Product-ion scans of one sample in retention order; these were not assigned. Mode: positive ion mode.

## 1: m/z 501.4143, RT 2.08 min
{"mzs": [146.984, 179.066, 199.095, 327.013, 343.121, 360.947, 457.670, 466.932, 498.745, 499.194], "intensities": [865, 712, 830, 678, 1000, 813, 779, 898, 796, 848]}

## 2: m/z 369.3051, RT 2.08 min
{"mzs": [216.836, 221.034, 224.947, 235.062, 245.224, 292.085, 297.236, 319.685, 321.121, 358.016], "intensities": [841, 954, 477, 636, 750, 773, 114, 545, 1000, 954]}

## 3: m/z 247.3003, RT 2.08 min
{"mzs": [116.108, 126.091, 149.105, 170.057, 176.929, 181.953, 203.070, 210.132, 227.182, 245.093], "intensities": [793, 571, 1000, 619, 746, 682, 698, 777, 730, 571]}

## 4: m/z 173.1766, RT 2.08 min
{"mzs": [115.034, 128.983, 132.001, 145.958, 146.105, 155.139], "intensities": [397, 1000, 647, 838, 500, 559]}

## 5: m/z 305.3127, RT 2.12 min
{"mzs": [128.013, 128.042, 131.002, 136.890, 137.061, 138.059, 167.104, 197.031, 244.997, 257.987], "intensities": [756, 622, 1000, 561, 1000, 512, 622, 671, 573, 622]}

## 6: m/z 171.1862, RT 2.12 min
{"mzs": [100.994, 113.058, 130.006, 130.067, 132.010, 145.966, 152.010, 154.966, 169.051], "intensities": [542, 506, 542, 446, 434, 410, 374, 868, 1000]}

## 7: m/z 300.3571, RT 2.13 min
{"mzs": [137.060, 153.072, 211.145, 222.248, 239.232, 257.242, 259.065, 268.066, 283.173, 285.102], "intensities": [1000, 366, 267, 288, 398, 361, 544, 325, 723, 257]}

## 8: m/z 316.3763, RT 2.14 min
{"mzs": [115.036, 116.078, 158.932, 180.991, 209.078, 223.065, 224.097, 239.078, 281.104, 314.050], "intensities": [565, 616, 596, 515, 1000, 525, 636, 545, 889, 545]}

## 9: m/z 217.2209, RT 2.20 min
{"mzs": [121.024, 143.069, 147.095, 158.130, 159.970, 165.060, 172.918, 174.991, 192.999], "intensities": [875, 1000, 750, 1000, 854, 667, 854, 729, 688]}

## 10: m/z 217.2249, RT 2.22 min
{"mzs": [111.124, 134.000, 137.829, 146.996, 149.049, 160.973, 174.989, 183.103, 200.124, 207.908], "intensities": [920, 899, 660, 899, 1000, 1000, 580, 600, 740, 920]}

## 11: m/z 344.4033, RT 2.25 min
{"mzs": [107.053, 125.058, 154.058, 185.082, 186.080, 227.065, 250.991, 287.060, 309.185, 327.199], "intensities": [543, 573, 932, 1000, 543, 699, 543, 650, 534, 903]}

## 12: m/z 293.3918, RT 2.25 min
{"mzs": [115.036, 123.044, 160.131, 167.001, 185.080, 209.950, 220.100, 235.092, 273.214, 274.224], "intensities": [421, 316, 1000, 421, 271, 414, 346, 428, 316, 278]}

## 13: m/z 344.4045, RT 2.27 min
{"mzs": [153.053, 154.066, 170.054, 181.017, 185.079, 186.082, 299.060, 327.196, 328.234, 329.204], "intensities": [447, 189, 167, 178, 1000, 148, 186, 519, 159, 197]}

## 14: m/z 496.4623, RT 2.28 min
{"mzs": [128.892, 133.050, 153.056, 154.058, 158.055, 205.859, 314.039, 317.119, 347.132, 348.145], "intensities": [597, 494, 552, 506, 471, 506, 655, 1000, 540, 540]}

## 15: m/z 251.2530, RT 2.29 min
{"mzs": [97.029, 134.122, 154.996, 159.201, 171.107, 191.066, 208.132, 210.966, 217.073, 235.062], "intensities": [742, 591, 606, 1000, 652, 788, 621, 894, 697, 712]}

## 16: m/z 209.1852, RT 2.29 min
{"mzs": [126.030, 145.039, 148.099, 149.091, 151.109, 167.068, 168.948, 182.216, 189.042], "intensities": [1000, 818, 927, 491, 527, 709, 672, 91, 182]}

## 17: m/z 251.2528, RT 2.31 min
{"mzs": [78.938, 129.116, 169.948, 177.069, 211.985, 217.140, 223.092, 229.081, 233.214, 235.126], "intensities": [820, 1000, 720, 900, 960, 940, 900, 880, 820, 740]}

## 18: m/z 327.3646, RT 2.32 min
{"mzs": [107.047, 149.094, 150.940, 151.021, 179.977, 233.077, 233.995, 267.114, 281.087, 305.088], "intensities": [793, 793, 931, 742, 828, 776, 776, 759, 862, 1000]}

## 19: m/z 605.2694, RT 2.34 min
{"mzs": [109.030, 109.876, 147.078, 275.184, 329.089, 340.972, 387.036, 418.062, 485.740, 549.066], "intensities": [830, 847, 745, 763, 898, 1000, 712, 1000, 814, 729]}

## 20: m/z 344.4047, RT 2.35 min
{"mzs": [112.018, 120.021, 125.066, 132.015, 133.091, 177.114, 211.083, 253.966, 260.965, 327.204], "intensities": [310, 261, 257, 230, 310, 261, 270, 239, 265, 1000]}

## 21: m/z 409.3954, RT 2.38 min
{"mzs": [84.005, 162.068, 177.109, 268.870, 292.153, 323.185, 334.962, 338.035, 365.136, 401.935], "intensities": [516, 633, 567, 783, 533, 683, 750, 583, 600, 1000]}

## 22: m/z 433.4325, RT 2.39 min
{"mzs": [115.019, 185.055, 242.000, 249.006, 284.124, 302.141, 302.165, 355.925, 417.151, 431.364], "intensities": [301, 331, 398, 271, 1000, 398, 278, 421, 308, 286]}

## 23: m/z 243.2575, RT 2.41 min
{"mzs": [83.870, 131.002, 131.823, 132.100, 133.096, 153.089, 195.064, 197.129, 198.124, 241.143], "intensities": [354, 286, 311, 1000, 261, 273, 230, 354, 242, 441]}

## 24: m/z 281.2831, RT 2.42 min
{"mzs": [130.998, 191.066, 208.919, 210.111, 221.031, 222.132, 258.153, 268.058, 279.094, 279.118], "intensities": [644, 563, 471, 460, 506, 621, 494, 529, 1000, 552]}

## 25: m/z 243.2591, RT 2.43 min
{"mzs": [125.083, 132.099, 174.986, 179.103, 197.127, 215.069, 222.055, 225.147, 229.159, 241.137], "intensities": [246, 425, 246, 295, 1000, 300, 275, 251, 261, 667]}

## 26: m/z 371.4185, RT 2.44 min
{"mzs": [132.876, 165.088, 177.109, 230.846, 242.056, 254.077, 278.989, 302.338, 326.171, 327.203], "intensities": [533, 589, 1000, 389, 411, 467, 400, 444, 578, 522]}

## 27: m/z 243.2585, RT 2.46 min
{"mzs": [75.040, 131.960, 139.075, 146.953, 160.060, 169.129, 194.792, 197.128, 201.057, 241.138], "intensities": [333, 369, 404, 298, 340, 312, 411, 312, 347, 1000]}

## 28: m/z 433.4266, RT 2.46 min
{"mzs": [143.059, 149.886, 182.106, 254.115, 343.077, 364.718, 373.088, 414.210, 419.133, 429.029], "intensities": [804, 784, 1000, 784, 725, 824, 941, 764, 824, 961]}

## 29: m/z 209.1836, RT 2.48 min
{"mzs": [123.088, 139.075, 152.069, 162.146, 172.131, 177.915, 187.968], "intensities": [1000, 1000, 1000, 848, 174, 892, 870]}

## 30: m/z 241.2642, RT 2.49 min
{"mzs": [109.074, 128.076, 152.050, 161.097, 180.082, 196.917, 197.073, 207.137, 239.090, 239.146], "intensities": [814, 627, 627, 746, 1000, 712, 831, 712, 763, 797]}

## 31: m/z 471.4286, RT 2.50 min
{"mzs": [187.064, 193.093, 199.022, 234.080, 234.998, 235.089, 293.106, 296.913, 387.894, 469.170], "intensities": [710, 1000, 710, 774, 694, 597, 677, 645, 806, 661]}

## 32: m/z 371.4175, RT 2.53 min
{"mzs": [132.102, 133.087, 147.110, 175.147, 177.109, 206.104, 215.104, 265.163, 323.099, 337.195], "intensities": [481, 520, 549, 481, 1000, 559, 481, 510, 539, 539]}

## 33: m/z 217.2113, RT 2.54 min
{"mzs": [84.945, 97.966, 142.031, 152.961, 159.065, 164.978, 185.061, 192.999, 197.081, 215.139], "intensities": [961, 784, 765, 922, 1000, 922, 687, 941, 667, 922]}

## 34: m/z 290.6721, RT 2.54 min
{"mzs": [98.965, 103.133, 160.131, 228.973, 229.048, 249.132, 255.993, 259.075, 273.210, 289.152], "intensities": [350, 250, 1000, 314, 350, 336, 314, 471, 343, 350]}

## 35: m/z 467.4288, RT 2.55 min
{"mzs": [176.926, 284.158, 287.145, 295.116, 365.083, 385.101, 395.067, 431.233, 447.713, 465.188], "intensities": [800, 745, 782, 691, 745, 691, 727, 672, 836, 1000]}

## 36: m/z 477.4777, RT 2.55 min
{"mzs": [107.045, 228.119, 242.050, 348.201, 354.133, 384.863, 387.123, 388.373, 417.103, 475.272], "intensities": [733, 617, 1000, 717, 750, 700, 750, 800, 733, 750]}

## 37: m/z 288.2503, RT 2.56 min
{"mzs": [98.977, 116.108, 140.107, 191.099, 213.154, 228.137, 234.059, 251.093, 259.078, 268.263], "intensities": [778, 667, 699, 730, 762, 699, 699, 1000, 667, 857]}

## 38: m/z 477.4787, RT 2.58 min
{"mzs": [166.056, 228.970, 267.160, 344.232, 368.101, 408.215, 414.061, 439.090, 445.131, 475.161], "intensities": [936, 830, 1000, 872, 957, 894, 957, 894, 979, 936]}

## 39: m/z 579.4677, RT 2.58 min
{"mzs": [224.989, 230.998, 247.063, 325.155, 389.684, 406.929, 412.112, 440.104, 493.047, 548.405], "intensities": [1000, 814, 797, 763, 984, 763, 814, 899, 966, 1000]}

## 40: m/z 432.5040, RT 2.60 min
{"mzs": [147.044, 177.117, 281.137, 324.227, 371.221, 407.833, 415.146, 415.257, 416.251, 417.261], "intensities": [209, 153, 153, 157, 164, 157, 153, 1000, 448, 183]}

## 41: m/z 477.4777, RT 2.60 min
{"mzs": [190.998, 223.062, 227.092, 235.092, 256.073, 285.122, 315.130, 387.992, 407.085, 475.170], "intensities": [781, 797, 844, 766, 734, 781, 1000, 766, 844, 797]}

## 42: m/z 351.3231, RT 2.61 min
{"mzs": [178.956, 230.121, 234.059, 243.141, 245.112, 280.231, 297.064, 311.922, 320.020, 327.157], "intensities": [672, 655, 636, 764, 1000, 745, 963, 709, 927, 709]}

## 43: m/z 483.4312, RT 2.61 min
{"mzs": [97.064, 110.068, 132.054, 163.037, 175.993, 250.049, 259.116, 291.088, 315.117, 379.092], "intensities": [727, 682, 636, 1000, 757, 697, 682, 955, 652, 667]}

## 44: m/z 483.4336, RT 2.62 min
{"mzs": [130.047, 137.062, 181.063, 203.033, 207.991, 218.033, 232.030, 250.078, 251.070, 297.126], "intensities": [830, 925, 887, 981, 812, 792, 812, 1000, 963, 925]}

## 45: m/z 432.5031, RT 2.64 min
{"mzs": [183.082, 237.135, 261.035, 313.137, 329.183, 371.223, 415.110, 415.248, 416.257, 424.212], "intensities": [138, 138, 124, 136, 136, 133, 133, 1000, 209, 124]}

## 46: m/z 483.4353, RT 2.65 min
{"mzs": [137.059, 179.074, 311.084, 316.122, 327.124, 345.999, 386.923, 435.241, 445.492, 481.299], "intensities": [882, 516, 506, 506, 1000, 635, 484, 506, 613, 721]}

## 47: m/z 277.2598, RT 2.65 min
{"mzs": [121.085, 160.131, 165.872, 166.087, 216.127, 231.113, 232.115, 258.179, 259.110, 267.010], "intensities": [466, 500, 491, 780, 458, 1000, 483, 551, 534, 458]}

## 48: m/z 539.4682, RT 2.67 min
{"mzs": [181.082, 212.080, 267.156, 283.149, 304.890, 400.229, 466.158, 480.984, 482.557, 498.478], "intensities": [866, 827, 981, 788, 769, 942, 846, 962, 866, 1000]}

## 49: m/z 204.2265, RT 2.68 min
{"mzs": [128.949, 132.097, 158.116, 158.135], "intensities": [526, 242, 1000, 568]}

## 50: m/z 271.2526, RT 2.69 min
{"mzs": [135.029, 146.187, 150.100, 177.891, 192.058, 209.117, 211.203, 217.997, 233.159, 240.230], "intensities": [839, 643, 875, 821, 1000, 661, 678, 786, 750, 750]}

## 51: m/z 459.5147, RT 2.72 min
{"mzs": [133.086, 158.930, 169.982, 173.169, 177.109, 268.743, 327.195, 386.923, 395.032, 415.255], "intensities": [759, 627, 711, 711, 542, 603, 1000, 639, 554, 687]}

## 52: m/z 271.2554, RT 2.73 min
{"mzs": [143.074, 148.082, 177.005, 201.082, 216.139, 218.071, 229.011, 245.156, 247.026, 269.115], "intensities": [790, 1000, 860, 895, 877, 842, 807, 860, 807, 930]}

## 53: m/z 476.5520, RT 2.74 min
{"mzs": [110.074, 127.004, 133.086, 212.028, 271.218, 327.211, 397.472, 410.227, 459.281, 460.273], "intensities": [139, 148, 136, 145, 148, 145, 163, 148, 1000, 461]}

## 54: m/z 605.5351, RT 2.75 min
{"mzs": [120.082, 209.112, 220.012, 250.116, 283.042, 441.006, 485.731, 505.142, 601.479, 603.209], "intensities": [546, 534, 546, 943, 580, 523, 568, 534, 659, 1000]}

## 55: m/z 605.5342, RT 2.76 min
{"mzs": [191.099, 216.080, 219.098, 241.073, 263.097, 267.140, 270.059, 297.229, 477.126, 602.227], "intensities": [839, 839, 893, 786, 786, 946, 786, 1000, 822, 839]}

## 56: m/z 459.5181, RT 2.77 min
{"mzs": [133.086, 151.045, 178.114, 253.060, 297.273, 320.102, 355.749, 367.131, 373.049, 383.058], "intensities": [1000, 737, 710, 644, 618, 697, 658, 644, 776, 684]}

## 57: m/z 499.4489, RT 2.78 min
{"mzs": [84.892, 112.098, 169.044, 185.080, 223.127, 253.142, 295.082, 321.220, 335.123, 497.237], "intensities": [531, 605, 666, 555, 580, 654, 617, 543, 765, 1000]}

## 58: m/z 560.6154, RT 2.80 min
{"mzs": [77.033, 99.044, 181.048, 195.117, 199.098, 219.115, 385.031, 499.274, 543.296, 544.300], "intensities": [250, 225, 313, 225, 356, 246, 229, 208, 1000, 508]}

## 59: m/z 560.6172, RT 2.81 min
{"mzs": [111.048, 137.060, 210.062, 261.125, 305.159, 350.179, 426.161, 543.299, 557.806, 558.990], "intensities": [216, 182, 233, 186, 326, 212, 195, 1000, 225, 220]}

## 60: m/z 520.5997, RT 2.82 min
{"mzs": [202.096, 251.818, 327.204, 336.275, 422.014, 442.017, 464.330, 464.523, 503.306, 504.306], "intensities": [333, 388, 303, 297, 291, 358, 345, 351, 1000, 388]}

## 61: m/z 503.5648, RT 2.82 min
{"mzs": [133.085, 177.109, 221.134, 359.206, 384.445, 387.036, 459.280, 500.257, 501.134, 501.299], "intensities": [1000, 693, 710, 402, 427, 419, 513, 427, 436, 496]}

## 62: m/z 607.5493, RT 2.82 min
{"mzs": [123.044, 152.148, 365.197, 460.023, 465.995, 534.625, 545.192, 604.004, 605.216, 605.281], "intensities": [535, 444, 545, 454, 454, 454, 434, 444, 1000, 424]}

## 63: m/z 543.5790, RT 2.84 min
{"mzs": [95.011, 99.042, 190.997, 229.922, 349.181, 388.651, 445.761, 477.043, 507.995, 541.191], "intensities": [846, 892, 862, 846, 1000, 892, 923, 984, 862, 984]}

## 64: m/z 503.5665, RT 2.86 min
{"mzs": [133.086, 177.114, 198.018, 263.093, 295.201, 320.105, 323.976, 356.191, 397.244, 503.572], "intensities": [622, 1000, 588, 454, 445, 487, 437, 504, 513, 395]}

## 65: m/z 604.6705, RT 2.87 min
{"mzs": [177.106, 225.048, 237.113, 347.188, 390.127, 451.137, 455.085, 499.280, 541.561, 587.327], "intensities": [875, 822, 714, 750, 804, 875, 839, 732, 839, 1000]}

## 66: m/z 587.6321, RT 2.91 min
{"mzs": [107.057, 133.085, 155.071, 181.054, 261.128, 305.156, 393.206, 512.471, 544.181, 554.076], "intensities": [675, 976, 603, 627, 832, 1000, 807, 663, 615, 639]}

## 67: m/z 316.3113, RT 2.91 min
{"mzs": [125.056, 215.992, 252.124, 257.058, 271.068, 273.066, 279.152, 301.097, 306.163, 314.706], "intensities": [809, 794, 750, 1000, 750, 853, 911, 765, 1000, 794]}

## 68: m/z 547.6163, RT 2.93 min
{"mzs": [117.090, 133.086, 177.110, 224.020, 310.183, 331.160, 353.229, 375.933, 445.379, 545.200], "intensities": [196, 1000, 800, 230, 200, 243, 213, 226, 200, 332]}

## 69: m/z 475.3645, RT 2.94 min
{"mzs": [161.028, 211.073, 275.158, 283.143, 315.172, 332.044, 337.096, 399.052, 416.863, 473.199], "intensities": [658, 557, 557, 595, 544, 582, 645, 557, 544, 1000]}

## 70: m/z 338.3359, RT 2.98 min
{"mzs": [230.109, 237.153, 252.121, 296.142, 298.076, 312.986, 313.715, 321.174, 327.671, 335.159], "intensities": [444, 509, 519, 462, 509, 519, 472, 462, 1000, 651]}

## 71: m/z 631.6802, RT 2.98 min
{"mzs": [99.041, 111.047, 177.107, 393.206, 438.239, 481.080, 481.259, 482.270, 518.892, 537.190], "intensities": [789, 929, 958, 803, 746, 761, 1000, 676, 789, 704]}

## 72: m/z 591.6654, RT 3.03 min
{"mzs": [133.085, 177.113, 178.119, 367.203, 397.232, 472.205, 494.475, 504.136, 545.212, 547.332], "intensities": [666, 1000, 472, 759, 426, 453, 657, 444, 518, 602]}

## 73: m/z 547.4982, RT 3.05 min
{"mzs": [115.954, 135.001, 174.029, 267.145, 321.934, 338.145, 348.969, 480.116, 527.087, 545.703], "intensities": [807, 737, 755, 859, 737, 948, 719, 965, 789, 1000]}

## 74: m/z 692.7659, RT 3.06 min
{"mzs": [103.040, 125.096, 229.970, 243.116, 249.983, 318.022, 508.012, 552.189, 675.376, 676.372], "intensities": [204, 159, 146, 178, 146, 159, 142, 191, 1000, 437]}

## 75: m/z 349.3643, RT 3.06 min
{"mzs": [99.052, 167.109, 208.097, 227.062, 230.106, 252.120, 281.120, 293.128, 307.075, 328.150], "intensities": [485, 582, 1000, 505, 524, 524, 650, 476, 515, 534]}

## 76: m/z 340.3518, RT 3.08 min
{"mzs": [125.892, 144.075, 219.115, 219.135, 322.087, 329.187, 329.693, 337.673, 338.167, 338.668], "intensities": [532, 542, 660, 585, 840, 1000, 936, 532, 649, 596]}

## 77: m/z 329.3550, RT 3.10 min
{"mzs": [127.109, 155.097, 202.076, 219.072, 237.084, 244.119, 287.056, 310.085, 311.127, 327.149], "intensities": [390, 369, 404, 503, 787, 489, 369, 440, 1000, 404]}

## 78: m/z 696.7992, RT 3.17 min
{"mzs": [133.089, 156.080, 184.106, 246.072, 389.145, 415.166, 521.688, 591.622, 596.340, 680.410], "intensities": [1000, 607, 540, 528, 573, 719, 697, 652, 551, 652]}

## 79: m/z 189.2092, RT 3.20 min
{"mzs": [97.099, 115.053, 125.097, 157.026, 165.068, 170.005, 171.100, 187.055, 187.208], "intensities": [153, 205, 498, 149, 209, 163, 1000, 149, 47]}

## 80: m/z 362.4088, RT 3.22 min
{"mzs": [103.078, 133.087, 155.101, 177.108, 199.095, 199.125, 221.136, 315.161, 327.196, 328.951], "intensities": [431, 440, 1000, 931, 724, 983, 689, 474, 431, 491]}

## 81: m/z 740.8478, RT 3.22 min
{"mzs": [98.080, 181.052, 242.762, 293.065, 502.226, 526.795, 539.845, 618.298, 723.438, 739.257], "intensities": [340, 326, 375, 368, 382, 347, 340, 354, 1000, 354]}

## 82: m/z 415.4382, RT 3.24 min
{"mzs": [230.109, 252.127, 261.141, 296.154, 318.163, 349.185, 392.185, 393.215, 404.230, 404.729], "intensities": [961, 588, 588, 666, 784, 617, 726, 657, 1000, 627]}

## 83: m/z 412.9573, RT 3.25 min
{"mzs": [184.076, 243.116, 250.144, 252.108, 274.142, 296.155, 369.082, 404.244, 409.344, 411.193], "intensities": [587, 1000, 630, 630, 576, 826, 641, 674, 728, 967]}

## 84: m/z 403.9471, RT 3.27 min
{"mzs": [83.014, 165.068, 211.116, 388.172, 391.193, 393.206, 393.711, 395.224, 395.723, 396.227], "intensities": [120, 133, 120, 124, 129, 193, 293, 1000, 390, 124]}

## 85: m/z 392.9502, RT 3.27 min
{"mzs": [133.083, 144.075, 177.109, 197.103, 210.119, 221.134, 276.152, 359.100, 382.154, 384.235], "intensities": [393, 280, 493, 299, 573, 289, 289, 275, 299, 1000]}

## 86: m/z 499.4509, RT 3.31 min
{"mzs": [140.081, 149.025, 172.876, 227.095, 266.078, 373.364, 409.143, 412.091, 497.171, 497.280], "intensities": [812, 638, 638, 1000, 681, 580, 841, 580, 797, 609]}

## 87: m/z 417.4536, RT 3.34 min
{"mzs": [102.067, 188.106, 273.092, 298.162, 357.131, 405.845, 406.254, 407.760, 414.761, 415.876], "intensities": [648, 671, 648, 557, 682, 716, 1000, 534, 591, 625]}

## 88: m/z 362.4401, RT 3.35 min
{"mzs": [119.083, 176.001, 232.081, 233.183, 251.196, 257.153, 295.133, 308.221, 326.228, 344.252], "intensities": [274, 242, 251, 356, 301, 265, 365, 689, 1000, 256]}

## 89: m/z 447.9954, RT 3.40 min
{"mzs": [144.094, 221.139, 243.153, 265.170, 267.088, 351.681, 434.204, 437.765, 439.247, 445.299], "intensities": [696, 685, 1000, 641, 565, 576, 663, 587, 554, 674]}

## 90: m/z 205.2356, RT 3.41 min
{"mzs": [108.129, 110.078, 119.058, 144.975, 156.026, 157.016, 168.057, 169.104, 178.121, 186.993], "intensities": [811, 793, 887, 717, 736, 905, 1000, 660, 736, 811]}

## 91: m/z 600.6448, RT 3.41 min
{"mzs": [103.040, 125.063, 437.233, 483.256, 491.078, 525.823, 589.843, 597.854, 598.357, 598.852], "intensities": [491, 518, 886, 465, 500, 474, 553, 456, 1000, 728]}

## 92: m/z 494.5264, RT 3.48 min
{"mzs": [351.983, 359.696, 430.746, 464.554, 473.906, 483.772, 491.942, 492.247, 492.288, 492.789], "intensities": [518, 518, 509, 582, 545, 773, 536, 591, 1000, 591]}

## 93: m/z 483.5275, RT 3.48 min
{"mzs": [137.067, 166.087, 230.148, 265.159, 298.166, 342.193, 465.218, 473.286, 481.265, 481.922], "intensities": [574, 544, 555, 555, 544, 614, 604, 1000, 772, 574]}

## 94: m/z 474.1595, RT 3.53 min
{"mzs": [288.157, 317.104, 395.708, 411.150, 412.107, 426.719, 453.838, 466.921, 471.904, 472.245], "intensities": [467, 422, 444, 444, 385, 437, 541, 1000, 482, 430]}

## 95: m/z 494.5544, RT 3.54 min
{"mzs": [147.028, 169.054, 177.107, 213.011, 243.150, 288.177, 310.309, 365.135, 455.888, 486.911], "intensities": [598, 565, 1000, 565, 587, 609, 576, 587, 587, 609]}

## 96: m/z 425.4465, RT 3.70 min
{"mzs": [132.853, 135.004, 166.082, 177.110, 209.068, 236.119, 384.738, 388.879, 417.892, 423.223], "intensities": [512, 504, 545, 1000, 479, 479, 488, 496, 479, 793]}

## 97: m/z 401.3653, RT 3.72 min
{"mzs": [95.094, 122.033, 139.077, 167.032, 199.083, 203.101, 217.081, 220.065, 368.169, 371.145], "intensities": [407, 417, 435, 472, 417, 463, 1000, 444, 500, 787]}

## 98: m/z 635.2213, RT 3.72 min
{"mzs": [133.084, 221.072, 461.261, 499.096, 501.958, 518.131, 525.271, 562.345, 631.354, 633.208], "intensities": [675, 1000, 554, 542, 542, 626, 626, 542, 928, 554]}

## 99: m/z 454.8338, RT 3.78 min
{"mzs": [112.136, 177.108, 188.102, 210.114, 232.127, 243.136, 258.150, 279.811, 329.876, 453.281], "intensities": [367, 449, 354, 734, 399, 354, 386, 399, 424, 1000]}

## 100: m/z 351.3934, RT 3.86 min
{"mzs": [179.167, 211.093, 231.969, 268.058, 288.012, 289.073, 291.127, 315.186, 321.113, 349.196], "intensities": [611, 456, 489, 489, 434, 645, 456, 434, 578, 1000]}

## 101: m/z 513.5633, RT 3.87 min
{"mzs": [133.084, 177.109, 199.126, 210.112, 221.132, 243.147, 265.163, 503.298, 505.955, 511.983], "intensities": [1000, 768, 579, 569, 505, 447, 563, 416, 652, 595]}

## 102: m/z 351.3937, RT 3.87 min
{"mzs": [127.078, 164.088, 193.176, 205.023, 251.060, 291.137, 333.198, 335.177, 344.771, 349.201], "intensities": [373, 381, 441, 364, 313, 339, 305, 407, 432, 1000]}

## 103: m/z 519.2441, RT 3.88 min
{"mzs": [133.086, 155.963, 177.108, 232.137, 243.005, 254.148, 278.169, 298.176, 324.176, 516.624], "intensities": [427, 434, 545, 482, 434, 482, 441, 1000, 434, 434]}

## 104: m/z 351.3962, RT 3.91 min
{"mzs": [187.020, 201.124, 205.850, 214.078, 221.034, 260.994, 283.190, 292.000, 307.142, 349.198], "intensities": [714, 635, 571, 746, 555, 730, 730, 635, 666, 1000]}

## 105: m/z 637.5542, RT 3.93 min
{"mzs": [123.044, 495.595, 568.657, 579.135, 612.213, 620.721, 621.202, 622.377, 629.341, 635.203], "intensities": [743, 628, 743, 1000, 714, 729, 671, 942, 643, 1000]}

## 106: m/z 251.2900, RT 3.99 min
{"mzs": [191.113, 207.054, 221.037, 233.089, 233.150, 242.295, 249.148], "intensities": [1000, 966, 621, 241, 604, 690, 776]}

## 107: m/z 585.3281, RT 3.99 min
{"mzs": [98.989, 168.101, 287.162, 345.093, 375.247, 555.656, 571.347, 583.316, 583.371, 585.334], "intensities": [531, 469, 477, 469, 554, 469, 508, 1000, 500, 662]}

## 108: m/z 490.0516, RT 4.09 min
{"mzs": [152.060, 160.040, 177.107, 199.121, 221.134, 249.044, 252.162, 265.156, 287.170, 488.511], "intensities": [598, 598, 907, 1000, 629, 546, 577, 546, 546, 587]}

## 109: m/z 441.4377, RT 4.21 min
{"mzs": [111.080, 219.171, 249.122, 261.103, 283.207, 291.215, 302.068, 387.123, 403.117, 421.144], "intensities": [794, 714, 571, 667, 714, 683, 921, 1000, 651, 571]}

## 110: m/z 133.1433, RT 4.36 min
{"mzs": [91.866, 92.911, 104.063, 112.028, 113.961, 115.088, 118.065, 119.967], "intensities": [588, 603, 1000, 662, 603, 294, 573, 309]}

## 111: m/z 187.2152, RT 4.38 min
{"mzs": [116.963, 127.094, 144.855, 145.105, 148.991, 163.113, 170.013, 171.058, 177.093, 185.113], "intensities": [852, 629, 666, 908, 889, 704, 481, 796, 592, 1000]}

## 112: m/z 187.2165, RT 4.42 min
{"mzs": [116.961, 127.094, 133.073, 135.946, 145.104, 147.059, 163.111, 163.938, 171.099, 185.115], "intensities": [363, 396, 593, 341, 461, 472, 472, 396, 396, 1000]}

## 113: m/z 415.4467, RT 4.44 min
{"mzs": [107.082, 115.039, 125.094, 167.032, 171.097, 256.156, 257.138, 368.910, 374.696, 383.229], "intensities": [648, 704, 1000, 634, 662, 690, 605, 887, 690, 605]}

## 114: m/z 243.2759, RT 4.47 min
{"mzs": [152.028, 171.117, 183.098, 185.042, 205.189, 225.084, 225.144, 226.963, 233.098], "intensities": [722, 833, 1000, 889, 944, 685, 741, 593, 593]}

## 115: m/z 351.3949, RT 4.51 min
{"mzs": [123.864, 135.005, 167.104, 183.104, 185.085, 293.175, 309.165, 317.218, 339.099, 349.194], "intensities": [527, 689, 540, 513, 540, 621, 594, 811, 743, 1000]}

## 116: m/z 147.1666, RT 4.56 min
{"mzs": [110.980, 119.086, 128.065, 131.969, 132.064], "intensities": [428, 409, 428, 362, 1000]}

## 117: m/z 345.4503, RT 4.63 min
{"mzs": [90.983, 135.124, 194.057, 226.044, 226.215, 227.218, 285.145, 302.144, 309.164, 334.133], "intensities": [161, 173, 161, 161, 1000, 322, 158, 170, 170, 161]}

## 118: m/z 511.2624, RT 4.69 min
{"mzs": [156.105, 230.076, 234.026, 328.025, 329.956, 365.296, 443.252, 463.302, 494.979, 509.301], "intensities": [789, 1000, 916, 761, 859, 774, 761, 859, 986, 972]}

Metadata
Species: Homo sapiens
MS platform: maXis
Clinical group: healthy
Material: skin swab
Method: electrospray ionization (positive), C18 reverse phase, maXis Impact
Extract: ethanol-water (1:1)
Data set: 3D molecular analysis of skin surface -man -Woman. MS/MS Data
